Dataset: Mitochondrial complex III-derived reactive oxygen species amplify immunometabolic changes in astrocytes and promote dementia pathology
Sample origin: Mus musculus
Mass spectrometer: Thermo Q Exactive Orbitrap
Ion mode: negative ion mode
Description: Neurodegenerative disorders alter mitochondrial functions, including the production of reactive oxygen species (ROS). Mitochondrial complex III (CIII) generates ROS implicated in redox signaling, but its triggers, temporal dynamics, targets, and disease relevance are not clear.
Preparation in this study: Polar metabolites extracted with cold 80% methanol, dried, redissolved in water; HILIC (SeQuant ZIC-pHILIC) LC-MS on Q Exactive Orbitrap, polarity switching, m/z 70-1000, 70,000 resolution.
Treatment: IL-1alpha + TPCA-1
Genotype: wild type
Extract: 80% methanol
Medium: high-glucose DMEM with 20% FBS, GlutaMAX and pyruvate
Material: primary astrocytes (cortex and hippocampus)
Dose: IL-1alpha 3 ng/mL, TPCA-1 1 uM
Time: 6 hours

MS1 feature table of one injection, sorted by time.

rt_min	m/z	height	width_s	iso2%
10.23	223.071	7.8e4	10	-
10.23	249.052	7.1e4	7	-
10.23	219.051	7.1e4	17	-
10.23	311.098	6.3e4	11	-
10.23	136.991	6.0e4	10	-
10.23	136.051	5.9e4	8	-
10.23	163.025	4.9e4	11	-
10.23	509.153	4.6e4	5	-
10.23	196.061	4.4e4	10	-
10.23	205.989	3.9e4	5	-
10.23	89.002	3.6e4	14	-
10.23	182.045	2.9e4	13	-
10.25	114.020	3.3e5	179	-
10.25	243.055	3.2e5	7	-
10.25	152.996	2.6e5	20	-
10.25	110.008	2.4e5	8	-
10.25	147.030	2.2e5	33	-
10.25	159.030	2.2e5	30	-
10.25	111.009	2.2e5	32	-
10.25	285.064	2.1e5	7	-
10.25	168.018	1.9e5	8	-
10.25	159.066	1.8e5	10	-
10.25	278.981	1.7e5	15	-
10.25	347.084	1.6e5	8	-
10.25	309.061	1.5e5	5	-
10.25	126.031	1.4e5	32	-
10.25	420.118	1.3e5	7	-
10.25	191.056	1.1e5	35	-
10.25	270.003	1.0e5	10	-
10.25	353.089	9.9e4	6	-
10.25	112.052	9.8e4	17	-
10.25	173.082	9.2e4	12	-
10.25	94.981	8.7e4	10	-
10.25	232.979	8.5e4	17	-
10.25	138.031	8.3e4	10	-
10.25	99.006	8.1e4	14	-
10.25	135.971	8.1e4	6	-
10.25	403.555	7.9e4	6	-
10.25	445.082	7.1e4	5	-
10.25	153.017	6.6e4	5	-
10.25	129.030	6.6e4	20	-
10.25	187.010	6.5e4	7	-
10.25	237.061	6.4e4	13	-
10.25	554.157	6.2e4	4	-
10.25	109.012	6.1e4	10	-
10.25	104.035	6.1e4	8	-
10.25	149.994	5.9e4	6	-
10.25	161.036	5.6e4	18	-
10.25	124.051	5.4e4	13	-
10.25	239.140	5.4e4	6	-
10.25	157.025	5.3e4	13	-
10.25	179.041	4.9e4	10	-
10.25	322.090	4.7e4	6	-
10.25	163.015	3.0e4	12	-
10.27	304.070	2.0e5	7	-
10.27	239.014	1.7e5	5	-
10.27	325.125	1.7e5	6	-
10.27	227.971	1.2e5	6	-
10.27	250.024	8.7e4	6	-
10.27	115.051	4.7e4	10	-
10.29	165.971	2.9e5	6	-
10.29	207.051	1.8e5	37	-
10.29	116.972	1.5e5	7	-
10.29	140.072	8.6e4	14	-
10.29	156.001	8.6e4	8	-
10.29	212.021	8.4e4	5	-
10.29	157.062	6.8e4	5	-
10.29	156.998	4.5e4	10	-
10.29	168.030	4.1e4	16	-
10.29	113.061	4.1e4	7	-
10.29	152.046	4.0e4	20	-
10.29	134.025	3.8e4	18	-
10.29	227.015	3.8e4	11	-
10.31	347.075	3.3e5	10	-
10.31	293.010	2.1e5	7	-
10.31	126.003	2.0e5	6	-
10.31	436.111	7.9e4	10	-
10.31	163.040	4.3e4	15	-
10.33	292.072	8.4e4	6	-
10.35	361.007	3.6e5	7	-
10.35	414.128	2.5e5	5	-
10.35	282.033	1.7e5	11	-
10.35	190.039	1.6e5	6	-
10.35	165.019	1.3e5	6	-
10.35	217.015	1.2e5	8	-
10.35	154.027	1.1e5	5	-
10.35	349.072	1.1e5	7	-
10.35	192.036	1.0e5	8	-
10.35	135.895	1.0e5	5	-
10.35	246.057	9.2e4	9	-
10.35	216.946	8.7e4	5	-
10.35	205.929	7.9e4	6	-
10.35	217.115	7.3e4	6	-
10.35	360.011	6.4e4	12	-
10.37	241.029	1.9e5	11	-
10.37	227.103	1.3e5	14	-
10.37	177.982	5.0e4	7	-
10.39	125.001	1.5e5	7	-
10.39	179.012	7.4e4	14	-
10.39	155.934	6.7e4	6	-
10.41	79.957	3.8e5	6	-
10.41	836.672	7.9e4	5	-
10.41	123.995	7.9e4	9	-
10.41	126.998	7.0e4	20	-
10.41	199.970	6.9e4	20	-
10.41	696.662	6.7e4	6	-
10.41	127.943	5.5e4	6	-
10.41	140.010	4.7e4	8	-
10.41	195.006	4.7e4	7	-
10.41	693.334	4.1e4	7	-
10.41	128.951	3.7e4	6	-
10.43	329.482	1.8e5	14	-
10.45	251.017	3.3e5	11	-
10.45	144.970	2.9e5	26	-
10.45	219.927	2.9e5	7	-
10.45	217.930	2.7e5	7	-
10.45	466.122	2.7e5	8	-
10.45	364.118	2.3e5	11	-
10.45	301.982	2.2e5	7	-
10.45	134.865	2.0e5	13	-
10.45	303.979	1.9e5	5	-
10.45	106.923	1.8e5	9	-
10.45	108.920	1.7e5	15	-
10.45	330.481	1.7e5	7	-
10.45	409.986	1.6e5	5	-
10.45	328.484	1.6e5	8	-
10.45	232.924	1.5e5	11	-
10.45	115.004	1.4e5	43	-
10.45	257.924	1.4e5	8	-
10.45	158.082	1.3e5	7	-
10.45	462.989	1.3e5	8	-
10.45	328.061	1.2e5	12	-
10.45	316.080	1.2e5	9	-
10.45	215.114	1.1e5	15	-
10.45	694.000	1.0e5	4	-
10.45	106.981	9.7e4	8	-
10.45	198.025	9.7e4	11	-
10.45	236.077	9.7e4	7	-
10.45	299.985	9.0e4	22	-
10.45	173.082	8.9e4	41	-
10.45	130.884	8.7e4	16	-
10.45	408.987	5.1e4	7	-
10.45	305.976	5.1e4	6	-
10.45	384.482	5.1e4	6	-
10.47	499.051	1.6e5	8	-
10.47	286.070	1.6e5	12	-
10.47	413.134	1.5e5	11	-
10.47	694.664	9.7e4	6	-
10.47	114.002	9.7e4	11	-
10.47	268.901	9.6e4	11	-
10.47	110.985	6.8e4	11	-
10.47	136.863	6.6e4	11	-
10.47	500.321	3.9e4	7	-
10.49	183.006	1.1e5	14	-
10.51	270.076	3.3e5	8	-
10.51	129.056	3.0e5	110	-
10.51	124.043	2.9e5	11	-
10.51	160.842	2.3e5	13	-
10.51	328.022	2.1e5	13	-
10.51	84.045	2.1e5	11	-
10.51	543.002	1.9e5	7	-
10.51	188.104	1.8e5	12	-
10.51	127.046	1.7e5	11	-
10.51	199.805	1.6e5	12	-
10.51	837.339	1.5e5	12	-
10.51	159.984	1.5e5	12	-
10.51	259.015	1.4e5	5	-
10.51	195.811	1.4e5	16	-
10.51	289.116	8.7e4	12	-
10.51	464.985	6.4e4	20	-
10.51	282.108	6.3e4	7	-
10.51	460.991	4.7e4	18	-
10.53	80.975	2.3e5	20	-
10.53	197.808	2.2e5	8	-
10.53	162.839	2.1e5	7	-
10.55	197.973	3.3e5	24	-
10.55	382.074	2.4e5	13	-
10.55	273.000	2.1e5	11	-
10.55	72.993	1.8e5	18	-
10.55	521.033	1.7e5	9	-
10.55	128.048	1.7e5	9	-
10.55	218.940	1.6e5	27	-
10.55	97.041	1.4e5	21	-
10.55	328.962	1.3e5	11	-
10.55	142.038	1.3e5	9	-
10.55	499.655	6.2e4	12	-
10.55	534.218	6.2e4	16	-
10.55	241.005	5.7e4	8	-
10.57	242.979	3.9e5	14	-
10.57	98.025	3.7e5	26	-
10.57	331.071	3.2e5	11	-
10.57	174.964	3.2e5	32	-
10.57	326.064	3.1e5	13	-
10.57	277.050	2.5e5	9	-
10.57	412.072	2.3e5	14	-
10.57	417.060	2.0e5	8	-
10.57	257.924	1.8e5	20	-
10.57	286.977	1.8e5	7	-
10.57	356.982	1.6e5	15	-
10.57	418.000	1.5e5	5	-
10.57	355.984	1.4e5	15	-
10.57	176.961	1.3e5	25	-
10.57	107.025	1.1e5	9	-
10.57	291.131	1.0e5	9	-
10.57	381.000	8.3e4	9	-
10.57	320.007	5.1e4	11	-
10.57	306.968	4.9e4	13	-
10.58	330.481	2.4e5	8	-
10.58	248.979	2.0e5	8	-
10.58	236.928	1.9e5	24	-
10.58	203.933	1.6e5	8	-
10.58	349.077	1.5e5	11	-
10.58	250.976	1.4e5	8	-
10.58	200.951	1.3e5	24	-
10.58	205.017	1.3e5	13	-
10.58	331.479	1.1e5	14	-
10.58	836.004	1.0e5	9	-
10.58	498.989	9.3e4	8	-
10.58	327.486	9.0e4	7	-
10.58	330.019	5.5e4	6	-
10.58	421.034	4.9e4	7	-
10.58	292.946	4.7e4	12	-
10.58	110.917	3.8e4	18	-
10.60	227.913	3.9e5	8	-
10.60	251.945	3.7e5	25	-
10.60	231.098	2.9e5	27	-
10.60	258.982	2.7e5	7	-
10.60	260.979	2.4e5	7	-
10.60	166.975	1.9e5	12	-
10.60	170.045	1.9e5	7	-
10.60	164.012	1.8e5	16	-
10.60	292.058	1.6e5	12	-
10.60	356.915	1.3e5	17	-
10.60	205.931	1.3e5	6	-
10.60	694.666	1.2e5	6	-
10.60	220.938	1.1e5	21	-
10.60	235.931	1.1e5	20	-
10.60	128.030	1.0e5	13	-
10.60	153.937	9.7e4	33	-
10.60	462.989	9.4e4	11	-
10.60	91.967	9.3e4	14	-
10.60	138.031	8.9e4	14	-
10.62	316.114	3.9e5	19	-
10.62	128.010	3.7e5	93	-
10.62	225.915	3.1e5	8	-
10.62	168.043	2.6e5	11	-
10.62	162.020	1.3e5	110	-
10.62	156.931	1.2e5	37	-
10.62	130.039	1.0e5	14	-
10.62	380.905	9.9e4	24	-
10.62	246.982	9.5e4	21	-
10.62	196.072	9.3e4	13	-
10.62	134.866	8.7e4	11	-
10.62	355.919	8.2e4	17	-
10.62	154.947	7.9e4	19	-
10.62	783.003	7.1e4	18	-
10.64	258.975	1.2e5	11	-
10.64	838.002	1.2e5	11	-
10.64	259.920	1.2e5	17	-
10.64	182.825	1.0e5	7	-
10.64	277.931	9.6e4	17	-
10.64	158.082	8.5e4	90	-
10.64	235.986	5.7e4	11	-
10.64	136.880	5.7e4	15	-
10.66	138.875	3.2e5	15	-
10.66	136.877	3.0e5	14	-
10.66	178.978	1.8e5	47	-
10.66	250.945	8.8e4	24	-
10.66	239.924	4.8e4	6	-
10.66	534.553	4.5e4	8	-
10.68	140.873	1.1e5	11	-
10.68	260.918	9.3e4	14	-
10.68	278.928	6.0e4	12	-
10.68	256.935	4.3e4	8	-
10.70	288.877	2.0e5	21	-
10.70	150.034	9.2e4	11	-
10.70	139.017	8.6e4	11	-
10.70	158.939	7.6e4	15	-
10.70	317.118	5.4e4	7	-
10.70	128.888	5.4e4	8	-
10.70	166.009	5.0e4	9	-
10.72	346.891	2.8e5	21	-
10.72	290.874	4.0e4	11	-
10.74	286.880	2.4e5	20	-
10.74	434.892	1.1e5	17	-
10.74	633.976	9.8e4	9	-
10.74	277.069	6.1e4	9	-
10.74	100.040	3.4e4	8	-
10.76	166.029	1.2e5	12	-
10.76	233.934	1.2e5	19	-
10.78	264.108	3.8e5	12	-
10.78	155.911	2.5e5	22	-
10.78	348.888	1.4e5	17	-
10.78	275.935	1.3e5	21	-
10.78	154.915	1.2e5	15	-
10.78	758.021	1.1e5	9	-
10.78	302.082	8.0e4	6	-
10.78	406.902	8.0e4	17	-
10.78	635.973	7.9e4	8	-
10.78	278.937	6.3e4	13	-
10.78	232.979	5.9e4	11	-
10.78	216.965	5.4e4	8	-
10.80	311.912	3.1e5	26	-
10.80	253.941	2.7e5	22	-
10.80	78.959	2.5e5	21	-
10.80	157.908	2.0e5	19	-
10.80	756.024	1.6e5	9	-
10.80	311.037	9.4e4	9	-
10.80	334.912	9.1e4	9	-
10.82	114.019	3.7e5	36	-
10.82	161.842	3.2e5	6	-
10.82	132.868	3.2e5	32	-
10.82	159.845	3.1e5	8	-
10.82	95.976	3.0e5	33	-
10.82	143.046	2.3e5	13	-
10.82	168.832	2.2e5	7	-
10.82	662.101	2.1e5	15	-
10.82	215.043	2.0e5	11	-
10.82	336.898	2.0e5	26	-
10.82	216.045	1.6e5	12	-
10.82	163.840	1.6e5	11	-
10.82	300.085	1.5e5	11	-
10.82	169.098	1.1e5	17	-
10.82	318.010	1.1e5	7	-
10.82	175.946	1.1e5	9	-
10.82	219.045	1.0e5	19	-
10.82	214.036	1.0e5	8	-
10.82	580.164	1.0e5	13	-
10.82	165.837	1.0e5	7	-
10.82	216.099	8.1e4	7	-
10.82	202.120	7.2e4	9	-
10.82	248.054	6.8e4	21	-
10.82	158.909	6.7e4	9	-
10.82	199.805	6.5e4	5	-
10.82	316.026	6.4e4	15	-
10.82	722.057	6.4e4	6	-
10.82	221.047	6.1e4	6	-
10.82	215.015	4.4e4	7	-
10.84	116.046	3.7e5	11	-
10.84	217.048	3.7e5	14	-
10.84	135.895	2.8e5	29	-
10.84	318.022	1.8e5	9	-
10.84	140.913	1.7e5	12	-
10.84	152.023	1.7e5	9	-
10.84	269.014	1.4e5	9	-
10.84	298.028	1.4e5	11	-
10.84	214.058	1.4e5	11	-
10.84	110.899	1.4e5	22	-
10.84	157.037	1.4e5	13	-
10.84	213.017	1.2e5	20	-
10.84	271.995	1.2e5	11	-
10.84	206.049	1.2e5	9	-
10.84	226.096	8.4e4	9	-
10.84	361.045	8.0e4	11	-
10.84	154.056	7.4e4	9	-
10.84	316.902	7.2e4	11	-
10.86	250.093	2.8e5	15	-
10.86	246.057	2.6e5	17	-
10.86	411.088	2.3e5	8	-
10.86	167.947	2.1e5	8	-
10.86	311.965	1.7e5	11	-
10.86	720.060	1.7e5	15	-
10.86	135.945	1.6e5	20	-
10.86	169.944	1.5e5	7	-
10.86	108.902	1.5e5	22	-
10.86	263.125	1.4e5	11	-
10.86	127.076	1.3e5	11	-
10.86	155.059	1.1e5	19	-
10.86	440.155	1.1e5	6	-
10.86	208.944	9.1e4	8	-
10.86	315.904	8.8e4	19	-
10.86	173.968	8.7e4	19	-
10.86	286.070	8.2e4	20	-
10.86	215.092	6.0e4	13	-
10.86	320.092	6.0e4	17	-
10.88	171.066	3.2e5	11	-
10.88	321.130	2.8e5	12	-
10.88	104.030	2.5e5	12	-
10.88	100.946	2.4e5	23	-
10.88	154.869	2.1e5	20	-
10.88	180.088	2.0e5	11	-
10.88	197.055	1.8e5	15	-
10.88	142.910	1.8e5	12	-
10.88	348.087	1.6e5	14	-
10.88	112.015	1.5e5	120	-
10.88	208.009	1.4e5	12	-
10.88	386.038	1.3e5	9	-
10.88	487.050	1.3e5	7	-
10.88	273.101	1.2e5	17	-
10.88	110.001	1.1e5	8	-
10.88	387.040	1.0e5	8	-
10.88	169.834	8.6e4	21	-
10.88	259.958	8.5e4	8	-
10.88	215.046	8.1e4	11	-
10.88	268.801	8.0e4	9	-
10.88	140.072	7.8e4	21	-
10.88	234.913	7.8e4	8	-
10.88	284.990	7.3e4	5	-
10.88	120.012	7.0e4	8	-
10.90	288.909	3.4e5	12	-
